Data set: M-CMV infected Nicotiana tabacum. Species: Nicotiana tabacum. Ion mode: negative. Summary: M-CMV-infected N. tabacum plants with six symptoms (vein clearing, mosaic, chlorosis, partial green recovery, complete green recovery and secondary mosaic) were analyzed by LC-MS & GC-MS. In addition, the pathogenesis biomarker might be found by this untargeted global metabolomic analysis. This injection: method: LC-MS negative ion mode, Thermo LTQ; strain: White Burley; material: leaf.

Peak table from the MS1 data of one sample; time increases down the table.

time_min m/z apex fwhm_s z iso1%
4.03 487.3 1.1e3 4 - -
4.03 539.4 1.0e3 8 - -
4.03 560.9 9.5e2 4 - -
4.03 669.0 8.3e2 5 - -
4.03 584.3 7.8e2 2 - -
4.03 455.1 5.7e3 2 1 28
4.03 407.3 2.8e3 3 1 35
4.03 871.2 2.5e3 2 1 45
4.03 499.2 2.4e3 4 - -
4.03 451.4 2.3e3 2 1 25
4.03 391.3 2.1e3 5 1 39
4.03 393.3 1.8e3 2 - -
4.03 406.3 1.5e3 2 - -
4.03 582.9 1.5e3 2 - -
4.03 417.3 1.4e3 4 - -
4.03 434.2 1.4e3 3 - -
4.03 763.3 1.2e3 2 1 59
4.03 629.1 1.2e3 3 - -
4.03 585.3 1.2e3 6 - -
4.03 670.5 8.0e2 8 - -
4.04 473.4 4.6e3 8 - -
4.04 578.0 2.8e3 4 - -
4.04 623.4 1.9e3 2 - -
4.04 607.4 1.8e3 2 1 54
4.04 491.4 1.5e3 4 1 42
4.04 673.4 1.3e3 3 1 56
4.04 430.3 1.3e3 3 - -
4.04 418.3 7.8e2 3 - -
4.05 577.4 3.8e3 2 - -
4.05 994.2 2.5e3 3 - -
4.05 599.4 8.7e2 4 - -
4.05 178.2 8.6e2 9 - -
4.06 517.4 3.7e3 2 - -
4.06 837.4 3.4e3 3 1 43
4.06 561.4 3.3e3 2 1 24
4.06 457.4 2.8e3 2 1 35
4.06 187.1 2.1e3 4 - -
4.06 564.4 1.6e3 3 1 45
4.06 264.4 1.5e3 9 - -
4.06 613.4 9.6e2 5 1 57
4.07 651.4 1.6e3 3 1 30
4.07 453.3 1.5e3 3 - -
4.07 665.4 1.2e3 2 - -
4.07 516.3 1.1e3 6 - -
4.07 236.7 1.1e3 5 - -
4.07 326.3 9.5e2 12 - -
4.07 968.3 7.7e2 4 - -
4.07 552.5 7.2e2 6 - -
4.07 901.4 7.1e2 5 - -
4.07 399.3 3.4e3 4 1 22
4.07 220.3 1.2e3 5 - -
4.07 769.5 1.1e3 4 1 62
4.08 865.8 2.6e3 2 1 69
4.08 323.2 1.8e3 5 1 36
4.08 303.4 1.2e3 4 - -
4.08 370.5 8.8e2 5 - -
4.09 272.3 1.5e3 2 - -
4.09 282.3 1.1e3 4 - -
4.10 545.4 4.5e3 3 1 30
4.10 272.9 9.9e2 6 - -
4.10 467.4 7.9e2 6 - -
4.11 655.4 2.6e3 3 1 39
4.11 90.1 1.7e3 4 - -
4.11 657.5 1.0e3 3 - -
4.11 567.3 7.3e2 7 - -
4.12 369.4 2.8e3 3 - -
4.12 544.5 8.5e2 2 - -
4.12 658.9 7.7e2 11 - -
4.12 608.0 7.7e2 2 - -
4.13 845.2 3.6e3 2 - -
4.13 587.3 1.7e3 2 1 40
4.13 375.3 1.5e3 3 - -
4.13 949.0 1.5e3 4 - -
4.13 739.4 1.3e3 3 1 54
4.13 543.3 1.2e3 4 - -
4.13 851.4 9.5e2 5 - -
4.13 642.4 7.2e2 3 - -
4.13 263.1 3.9e3 2 - -
4.13 389.3 1.8e3 6 - -
4.13 411.2 1.8e3 2 1 43
4.13 635.5 1.3e3 2 - -
4.13 347.1 1.0e3 5 - -
4.13 410.5 9.0e2 2 - -
4.13 307.2 8.6e2 8 - -
4.14 573.3 8.0e2 10 - -
4.14 311.2 7.9e2 3 - -
4.14 581.3 7.6e2 12 - -
4.15 615.5 2.5e3 3 - -
4.15 250.4 2.3e3 9 - -
4.15 867.3 8.9e2 5 - -
4.15 586.5 8.5e2 5 - -
4.15 621.3 8.2e2 7 - -
4.15 743.5 7.4e2 7 - -
4.15 902.4 7.2e2 2 - -
4.15 571.3 7.0e2 9 - -
4.16 317.3 2.8e3 3 - -
4.16 733.4 1.5e3 4 1 70
4.16 516.9 1.4e3 4 - -
4.16 316.3 1.1e3 4 - -
4.16 724.5 8.8e2 11 - -
4.16 882.3 8.3e2 5 - -
4.16 155.2 5.8e3 4 - -
4.16 654.0 4.7e3 3 - -
4.16 449.2 4.6e3 2 - -
4.16 677.4 3.8e3 3 - -
4.16 390.1 2.2e3 3 - -
4.16 661.3 1.4e3 3 - -
4.16 693.5 1.4e3 3 - -
4.16 612.6 1.1e3 3 - -
4.16 395.2 1.1e3 3 - -
4.16 722.8 1.0e3 3 - -
4.16 737.6 7.5e2 7 - -
4.16 744.7 7.4e2 4 - -
4.17 365.1 5.7e3 2 1 14
4.17 678.4 3.0e3 2 - -
4.17 367.3 2.1e3 4 1 28
4.17 663.4 1.7e3 2 - -
4.17 715.4 1.3e3 2 1 56
4.17 699.5 1.2e3 8 - -
4.17 699.0 8.3e2 3 - -
4.18 154.3 2.4e3 3 - -
4.18 413.3 2.3e3 2 - -
4.18 459.4 2.3e3 2 - -
4.18 144.2 2.1e3 14 - -
4.18 529.2 9.0e2 9 1 51
4.18 828.3 8.9e2 3 - -
4.18 827.1 8.1e2 3 - -
4.18 495.4 7.3e2 2 - -
4.18 126.1 7.2e2 7 - -
4.19 489.3 2.3e3 2 - -
4.19 541.3 1.7e3 2 - -
4.19 297.3 1.6e3 5 - -
4.19 295.4 1.2e3 2 - -
4.19 469.3 9.5e2 5 - -
4.19 323.3 2.7e3 2 - -
4.19 405.3 1.4e3 3 - -
4.19 542.4 1.1e3 2 - -
4.19 763.4 1.1e3 2 - -
4.19 324.4 1.1e3 3 - -
4.19 864.4 7.8e2 5 - -
4.20 801.4 3.1e3 2 1 64
4.20 275.2 1.7e3 2 - -
4.20 111.2 1.7e3 7 - -
4.20 668.6 1.4e3 3 - -
4.20 493.4 1.3e3 4 - -
4.20 421.3 1.1e3 6 - -
4.20 645.4 8.6e2 3 - -
4.21 271.3 1.5e3 2 - -
4.21 849.4 1.4e3 3 - -
4.21 206.4 1.4e3 2 - -
4.21 599.5 1.1e3 5 - -
4.21 503.3 1.1e3 9 - -
4.21 424.5 9.8e2 2 - -
4.21 832.3 8.0e2 4 - -
4.21 647.3 7.1e2 8 - -
4.22 818.3 2.5e3 9 - -
4.22 287.1 1.7e3 3 - -
4.22 433.3 1.7e3 9 1 33
4.22 427.3 1.1e3 6 - -
4.22 428.6 7.9e2 5 - -
4.23 321.2 4.4e3 2 1 24
4.23 447.3 2.5e3 4 - -
4.23 467.4 1.5e3 5 1 49
4.23 486.4 7.4e2 4 - -
4.23 376.4 1.8e3 2 - -
4.23 768.5 1.4e3 2 - -
4.23 448.4 1.3e3 2 - -
4.23 505.1 7.4e2 9 - -
4.24 333.3 3.8e3 2 - -
4.24 334.4 1.5e3 2 - -
4.24 627.5 1.5e3 2 - -
4.24 641.4 1.1e3 5 - -
4.24 831.4 1.1e3 15 - -
4.24 746.5 8.9e2 4 - -
4.24 430.4 8.7e2 3 - -
4.24 625.5 8.5e2 9 1 63
4.24 649.3 8.3e2 5 - -
4.24 593.4 7.4e2 7 - -
4.24 644.4 7.1e2 14 - -
4.25 371.3 2.9e3 2 - -
4.25 395.3 1.7e3 2 1 42
4.25 228.3 1.1e3 5 - -
4.25 223.1 1.1e3 4 - -
4.26 195.1 2.0e3 2 - -
4.26 236.3 1.9e3 3 - -
4.26 273.0 1.7e3 6 - -
4.26 859.5 1.2e3 2 - -
4.26 487.2 1.1e3 4 - -
4.26 754.4 1.1e3 3 - -
4.26 471.4 1.0e3 12 - -
4.26 488.4 8.0e2 8 - -
4.26 603.0 7.2e2 3 - -
4.27 325.3 4.1e3 3 - -
4.27 833.4 2.3e3 6 - -
4.27 843.3 1.8e3 3 1 52
4.27 356.4 1.6e3 3 - -
4.27 518.4 1.3e3 6 - -
4.27 865.3 8.9e2 4 - -
4.28 689.4 3.9e3 3 1 45
4.28 834.6 2.2e3 3 - -
